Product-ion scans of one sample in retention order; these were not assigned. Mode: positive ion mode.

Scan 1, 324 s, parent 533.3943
153.130	999
179.144	443
181.159	367
199.170	334
135.116	319
163.150	308
171.144	273
154.132	191
95.086	181
182.164	173

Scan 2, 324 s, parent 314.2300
175.066	999
186.054	427
188.070	373
312.190	180
147.064	178
189.080	144
173.088	108
146.057	102
196.076	99
104.050	87

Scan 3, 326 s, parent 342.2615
159.069	999
186.093	819
172.074	642
340.232	353
175.063	306
188.071	265
324.232	255
162.059	217
190.080	180
160.069	163

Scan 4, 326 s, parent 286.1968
175.064	999
186.057	886
188.070	385
176.071	225
187.061	114
146.058	111
189.075	102
202.087	99
200.076	94
147.071	92

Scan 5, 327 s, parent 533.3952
153.130	999
161.135	684
171.139	673
137.135	479
135.119	428
181.153	417
107.088	112
179.145	110
83.084	90
143.018	88

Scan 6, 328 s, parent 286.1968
175.065	999
186.056	619
188.073	475
146.058	222
202.086	171
174.053	142
176.067	138
147.068	135
200.074	131
162.057	57

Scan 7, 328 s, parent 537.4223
395.281	999
337.107	406
163.149	354
230.121	343
171.064	323
385.267	323
97.103	302
164.154	302
126.137	260
171.152	250

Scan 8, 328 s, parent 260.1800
175.063	999
258.146	246
188.064	208
185.052	169
233.196	164
113.962	150
147.062	150
133.051	145
159.077	130
176.051	130

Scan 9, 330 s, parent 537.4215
163.155	999
279.170	926
172.141	877
181.162	804
329.139	682
363.162	658
482.008	658
214.164	633
268.173	633
397.257	560

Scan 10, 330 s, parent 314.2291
175.066	999
188.073	542
162.058	338
186.059	267
258.708	237
161.053	190
200.239	186
312.200	182
132.083	152
146.066	152

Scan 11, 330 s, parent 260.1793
175.063	999
146.061	266
147.074	211
258.161	181
159.079	156
223.098	141
186.059	131

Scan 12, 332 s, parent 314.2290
175.067	999
186.057	900
146.067	571
184.083	397
296.339	304
183.064	292
312.198	279
97.021	267
188.077	267
160.068	211

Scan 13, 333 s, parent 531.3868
153.129	999
161.135	596
179.145	340
135.118	285
171.139	272
137.134	189
531.383	142
97.066	132
163.149	129
154.134	127

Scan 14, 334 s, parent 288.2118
286.180	999
186.054	678
175.061	664
188.072	158
146.060	142
214.089	102
147.068	88
200.072	81
202.087	60
172.074	54

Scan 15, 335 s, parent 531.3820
153.129	999
161.133	482
135.117	409
171.139	405
137.135	344
179.146	250
95.086	204
97.068	150
181.161	124
154.132	122

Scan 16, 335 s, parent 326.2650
172.077	999
190.027	999
185.083	958
159.074	878
184.082	702
174.045	607
224.137	526
158.061	473
183.063	473
142.066	432

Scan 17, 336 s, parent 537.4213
171.139	999
199.176	923
182.159	848
201.169	833
164.149	757
173.138	515
153.121	500
340.321	409
163.152	393
179.143	378

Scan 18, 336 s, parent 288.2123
175.064	999
286.181	988
186.056	784
188.069	329
189.077	212
187.058	123
147.069	112
176.066	101
201.078	100
184.079	98

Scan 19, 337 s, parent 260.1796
175.064	999
146.058	363
186.057	290
147.070	199
247.102	156
188.073	147
176.085	117
159.071	108
214.127	108
172.107	104

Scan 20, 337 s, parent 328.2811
326.250	999
172.076	403
184.074	335
198.089	280
185.082	261
186.081	252
159.065	243
326.377	192
169.086	165
245.122	151

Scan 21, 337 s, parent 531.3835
153.126	999
163.148	371
181.160	359
171.139	341
161.133	303
137.132	265
95.085	240
199.173	213
135.119	179
531.389	164

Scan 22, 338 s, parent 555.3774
357.192	999
211.130	763
409.295	654
553.339	471
239.160	384
410.288	317
407.269	238
385.212	199
237.143	140
229.151	118

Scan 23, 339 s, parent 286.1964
186.056	999
175.065	947
188.071	408
202.092	194
174.053	142
147.066	138
200.073	132
146.063	123
201.083	123
176.065	86

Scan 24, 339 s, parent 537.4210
163.146	999
199.167	574
181.160	544
153.131	485
97.103	477
172.139	470
171.136	447
200.176	328
69.068	291
109.099	268

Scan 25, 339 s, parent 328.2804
326.246	999
185.082	313
159.070	213
184.076	191
186.092	163
172.074	150
143.002	125
168.035	113
195.069	100
239.122	97

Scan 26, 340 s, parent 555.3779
409.294	999
357.192	737
211.131	315
410.301	237
358.184	107
437.243	104
411.221	92
385.223	82
239.161	78
136.001	72

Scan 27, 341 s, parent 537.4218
153.130	999
181.162	570
164.155	371
154.132	358
172.147	350
81.075	258
199.174	225
135.115	217
163.152	196
99.079	171

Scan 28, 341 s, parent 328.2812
326.250	999
159.070	377
184.075	318
186.094	170
172.082	153
198.089	147
185.085	140
173.084	103
167.086	88
160.072	84

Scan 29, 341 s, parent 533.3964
153.130	999
181.160	752
163.150	656
199.171	490
171.140	304
135.117	267
97.067	108
200.178	87
83.087	77
182.168	76

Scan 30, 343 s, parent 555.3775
409.293	999
357.192	959
211.131	679
239.162	456
410.292	256
358.194	211
385.222	173
212.142	138
313.105	135
187.058	131

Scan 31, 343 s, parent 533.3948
153.129	999
181.161	823
163.150	648
199.170	616
171.139	485
135.119	352
97.099	148
95.086	142
83.089	135
200.174	124

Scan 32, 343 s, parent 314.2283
175.064	999
188.077	685
312.192	627
186.056	568
216.106	372
202.084	333
272.197	323
200.072	294
162.055	274
268.174	255

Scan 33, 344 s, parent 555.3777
409.291	999
211.131	701
357.188	587
385.212	494
239.165	419
169.047	355
358.198	214
410.296	152
313.103	150
212.134	121

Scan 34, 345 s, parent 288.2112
286.186	999
175.065	664
186.057	628
188.073	331
201.078	150
176.068	118
174.054	95
146.064	64
147.071	64
130.062	49

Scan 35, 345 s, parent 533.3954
153.130	999
163.149	904
181.160	636
171.137	536
199.172	375
135.119	174
81.074	97
111.084	82
154.128	82
93.070	81

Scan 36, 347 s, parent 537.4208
153.127	999
163.148	886
181.159	689
135.116	385
171.139	382
182.165	375
154.131	300
93.068	276
200.176	235
111.085	208

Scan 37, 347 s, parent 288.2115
286.180	999
186.058	550
175.063	499
188.072	302
202.084	234
147.070	223
174.055	145
172.076	130
189.067	99
146.063	90

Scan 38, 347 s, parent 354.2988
172.077	999
352.269	787
186.091	757
184.083	696
159.064	666
258.165	409
243.121	394
228.153	333
145.075	288
175.072	288

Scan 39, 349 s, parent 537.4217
153.130	999
181.162	459
163.149	426
182.160	316
154.130	239
199.171	212
200.176	182
164.151	162
165.156	139
172.140	139

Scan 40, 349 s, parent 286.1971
175.062	999
186.056	865
188.071	506
174.059	442
147.068	338
189.080	244
200.073	207
146.061	180
202.083	164
242.227	155

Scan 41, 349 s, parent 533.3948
153.129	999
163.148	660
181.158	632
171.138	480
199.170	379
135.116	298
182.162	137
107.088	82
154.134	76
172.142	72

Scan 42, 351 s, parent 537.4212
163.151	999
154.133	769
181.161	608
165.156	486
369.209	472
340.322	445
200.167	418
98.066	365
125.117	365
129.097	365

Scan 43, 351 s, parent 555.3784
409.289	999
357.188	427
211.132	422
410.294	264
385.225	217
396.267	197
218.995	154
205.048	146
228.102	146
210.996	142

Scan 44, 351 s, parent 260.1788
175.059	999
188.067	430
258.144	360
176.074	354
189.080	335
147.070	240
201.106	209
146.059	183
187.096	171
162.058	164

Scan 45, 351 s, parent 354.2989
160.068	999
352.267	953
172.075	738
214.124	723
145.052	692
173.090	676
159.081	538
273.987	431
256.182	400
228.124	369

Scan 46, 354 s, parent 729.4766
315.105	999
437.328	932
316.100	317
83.050	279
385.218	279
374.288	269
504.243	269
170.049	259
407.280	259
519.282	259

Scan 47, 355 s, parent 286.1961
175.066	999
186.057	934
188.074	395
200.070	113
147.070	111
187.059	105
242.158	86
162.054	84
130.069	82
199.203	82

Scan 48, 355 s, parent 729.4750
315.104	999
437.331	828
239.158	410
438.337	352
685.443	229
583.376	218
686.449	160
532.274	145
129.053	142
399.178	134

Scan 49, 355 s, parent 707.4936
181.159	999
163.149	976
199.170	967
171.140	383
153.129	354
275.113	293
85.024	209
147.070	200
164.155	177
209.194	168

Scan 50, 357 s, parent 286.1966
175.065	999
186.058	740
188.077	151
200.080	136
176.068	104
179.067	88
158.058	82
202.080	68
196.067	66
146.061	60

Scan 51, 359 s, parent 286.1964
186.057	999
175.067	778
200.069	344
146.059	259
188.072	231
202.092	196
158.058	156
159.068	146
176.074	143
162.050	118

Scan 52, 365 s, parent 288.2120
186.057	999
286.181	940
175.066	751
176.068	415
146.066	277
188.070	275
187.057	140
189.068	136
202.089	126
232.185	94

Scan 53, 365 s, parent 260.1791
175.064	999
159.069	416
146.062	225
214.127	185
118.067	173
120.042	156
187.057	150
189.220	150
147.068	121
163.049	116

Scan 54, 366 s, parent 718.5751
577.523	999
575.501	394
109.103	140
254.806	132
578.514	132
123.116	122
239.242	115
265.258	107
325.771	107
261.133	104

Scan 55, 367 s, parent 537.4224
340.321	999
229.126	577
188.073	546
153.121	515
102.089	484
366.327	468
413.943	437
89.007	421
283.260	390
478.278	375

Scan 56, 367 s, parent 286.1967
175.061	999
186.057	883
146.060	386
176.068	232
147.063	183
159.073	177
200.079	165
188.073	142
202.086	119
174.057	107

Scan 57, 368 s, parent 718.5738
577.514	999
578.520	463
575.487	330
265.255	213
576.512	203
313.280	155
266.261	124
310.200	124
398.872	124
519.542	124

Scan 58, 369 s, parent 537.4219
369.194	999
283.264	633
340.321	600
131.096	466
286.178	416
346.961	416
200.176	383
144.025	350
211.088	350
535.248	316

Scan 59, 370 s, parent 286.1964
186.054	999
175.064	694
146.059	263
188.070	221
176.064	183
187.066	164
147.064	139
180.049	102
200.078	94
162.052	79

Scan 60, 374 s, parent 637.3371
581.243	999
337.026	485
525.183	421
582.250	338
393.085	329
147.121	170
239.054	103
338.023	103
394.085	102
469.112	102

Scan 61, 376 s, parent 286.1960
186.057	999
175.064	856
188.069	487
146.059	361
147.070	235
199.095	207
242.138	151
176.065	137
203.099	119
197.085	112

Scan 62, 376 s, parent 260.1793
175.061	999
188.074	375
131.074	302
147.066	281
176.077	271
148.076	250
142.065	239
186.059	239
158.066	219

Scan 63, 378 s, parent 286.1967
186.056	999
175.064	737
174.054	324
146.062	233
189.085	194
147.071	175
187.056	154
202.090	141
184.073	133
162.060	131

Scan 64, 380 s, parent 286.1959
186.056	999
175.063	683
188.071	214
174.053	171
187.060	157
147.069	142
176.064	114
268.162	85
189.075	76
272.200	76

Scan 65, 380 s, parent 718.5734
577.518	999
575.504	239
578.525	201
576.495	106
265.254	99
579.530	95
308.291	93
135.118	82
174.028	78
85.101	74

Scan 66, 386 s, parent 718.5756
577.521	999
578.519	389
239.237	205
576.505	180
282.281	163
313.274	163
575.505	148
339.292	142
95.085	100
579.526	68

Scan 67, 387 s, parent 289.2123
175.065	999
287.187	622
286.180	300
186.049	285
188.067	285
146.062	254
147.071	238
159.072	226
187.061	139
183.063	127

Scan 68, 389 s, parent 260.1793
175.066	999
172.077	412
174.062	285
186.064	244
215.192	203
163.057	157
147.066	145
198.089	139
202.083	128
188.073	122

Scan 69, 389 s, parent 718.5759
577.520	999
578.524	503
575.502	204
239.237	162
308.300	156
265.252	146
282.282	92
339.285	82
576.500	73
313.280	66

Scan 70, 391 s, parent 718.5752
577.518	999
578.518	325
239.237	212
313.266	116
282.283	107
575.511	107
339.288	87
149.133	85
109.103	74
205.194	63

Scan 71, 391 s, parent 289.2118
175.065	999
287.186	851
188.075	532
186.057	326
286.179	299
146.061	285
176.072	233
159.071	151
199.095	151
200.088	134

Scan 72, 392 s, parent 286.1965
186.054	999
175.064	666
188.074	458
284.296	192
146.063	151
189.077	147
147.070	127
187.065	99
185.087	97
104.049	75

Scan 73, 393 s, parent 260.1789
175.065	999
147.065	235
258.146	235
176.068	120
186.050	116
131.081	108
159.061	96
146.059	89
174.061	81
231.118	77

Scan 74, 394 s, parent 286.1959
186.056	999
175.063	574
188.071	381
202.085	139
187.056	100
146.061	98
174.056	89
284.307	89
200.075	88
189.076	82

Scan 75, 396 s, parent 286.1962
175.063	999
186.056	853
147.072	262
146.061	216
201.078	199
187.061	184
159.067	181
188.069	166
174.051	131
176.070	116

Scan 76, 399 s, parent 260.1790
175.062	999
188.070	208
144.079	185
163.066	179
162.050	168
176.063	168
146.059	146
159.078	140
188.992	112
133.052	107

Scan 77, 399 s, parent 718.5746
577.525	999
578.529	255
675.263	181
95.085	122
339.296	103
313.270	100
282.280	92
486.385	90
676.316	89
308.296	76

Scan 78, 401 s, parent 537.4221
369.215	999
216.972	783
202.101	764
371.187	588
286.190	529
258.175	509
316.259	509
312.878	470
469.358	470
340.228	450

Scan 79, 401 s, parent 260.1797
175.061	999
176.069	409
258.158	297
147.070	231
146.062	226
155.068	124
162.061	124
200.113	124
172.074	120
198.089	111

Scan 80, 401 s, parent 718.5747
577.518	999
578.530	278
265.251	212
575.497	130
579.519	130
675.258	108
308.309	106
564.511	99
240.218	82
313.282	80

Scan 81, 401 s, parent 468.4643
368.350	999
172.118	481
311.297	375
116.054	188
312.294	135
276.175	126
128.078	122
291.019	122
212.108	118
85.065	110

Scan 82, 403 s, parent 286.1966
186.057	999
175.062	795
188.072	244
202.092	191
201.080	180
176.068	135
146.061	104
189.080	100
187.059	98
284.315	95

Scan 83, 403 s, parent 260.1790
175.064	999
146.059	323
147.075	215
188.067	207
186.059	172
162.049	155
120.042	116
187.060	108
202.092	108
159.069	90

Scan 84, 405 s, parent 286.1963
186.055	999
175.062	666
146.062	237
188.069	215
159.069	182
147.070	162
184.080	158
174.052	139
187.062	131
198.092	123

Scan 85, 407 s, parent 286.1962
175.063	999
186.057	947
188.074	653
200.069	354
176.073	222
189.081	222
174.057	209
202.092	184
159.064	159
187.061	145

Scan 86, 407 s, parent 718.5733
577.517	999
578.529	446
239.236	177
265.254	144
95.085	118
109.104	116
282.273	99
321.300	99
576.500	99
241.246	90

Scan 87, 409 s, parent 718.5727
577.522	999
578.526	540
265.252	197
576.511	147
149.133	129
95.091	117
422.089	74
552.521	74
579.532	74
239.241	68

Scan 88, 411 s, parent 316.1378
314.211	999
260.059	954
261.064	453
262.055	254
175.063	244
197.087	206
146.059	129
188.075	129
107.055	112
232.069	112

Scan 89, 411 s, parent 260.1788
175.063	999
188.068	309
186.056	242
146.060	198
147.070	165
159.064	165
149.079	143
258.137	129
187.061	103
244.106	95

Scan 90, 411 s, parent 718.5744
577.516	999
578.517	370
282.276	163
265.254	158
239.233	139
83.084	96
575.494	88
308.295	85
321.281	75
318.882	57

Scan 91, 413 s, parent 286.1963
186.058	999
175.064	583
188.070	222
174.057	142
187.063	140
160.076	108
147.067	98
200.076	93
159.066	88
201.076	88

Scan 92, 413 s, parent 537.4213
174.104	999
455.203	971
163.147	913
340.193	885
535.386	856
295.242	742
223.165	713
478.377	713
147.062	685
258.149	656

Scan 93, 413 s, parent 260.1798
175.066	999
172.075	135
189.077	135
159.068	106
146.065	83
258.150	83
174.057	72
176.073	72
186.087	65
149.075	61

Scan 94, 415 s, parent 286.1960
186.057	999
175.065	537
188.074	150
146.062	117
147.071	113
189.077	96
187.056	85
200.076	83
202.086	71
174.057	64

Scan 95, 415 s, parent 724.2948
683.238	999
685.231	536
684.237	396
722.357	174
667.203	140
415.111	136
721.367	129
686.236	123
399.080	106
359.050	74

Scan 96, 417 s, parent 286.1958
186.059	999
175.066	939
200.074	241
188.071	159
146.062	145
174.054	145
198.088	137
71.080	115
189.080	101
176.074	96

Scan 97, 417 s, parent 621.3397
223.054	999
509.188	856
453.119	716
279.115	696
271.208	490
335.175	261
397.055	220
510.189	209
286.180	168
215.143	165

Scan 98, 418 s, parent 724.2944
683.234	999
685.234	356
684.237	278
686.241	107
667.201	100
721.365	97
359.047	79
399.079	73
668.206	67
651.164	66

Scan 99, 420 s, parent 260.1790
175.064	999
176.070	147
188.071	139
147.070	136
186.064	117
258.164	106
189.071	97
202.096	97
170.057	95
92.064	83

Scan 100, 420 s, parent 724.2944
683.235	999
685.228	322
684.233	264
667.211	158
686.238	109
669.188	82
335.029	47
549.215	46
415.107	44
399.074	38

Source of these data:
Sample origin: Pseudomonas aeruginosa
Acquired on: microTOF LC
Study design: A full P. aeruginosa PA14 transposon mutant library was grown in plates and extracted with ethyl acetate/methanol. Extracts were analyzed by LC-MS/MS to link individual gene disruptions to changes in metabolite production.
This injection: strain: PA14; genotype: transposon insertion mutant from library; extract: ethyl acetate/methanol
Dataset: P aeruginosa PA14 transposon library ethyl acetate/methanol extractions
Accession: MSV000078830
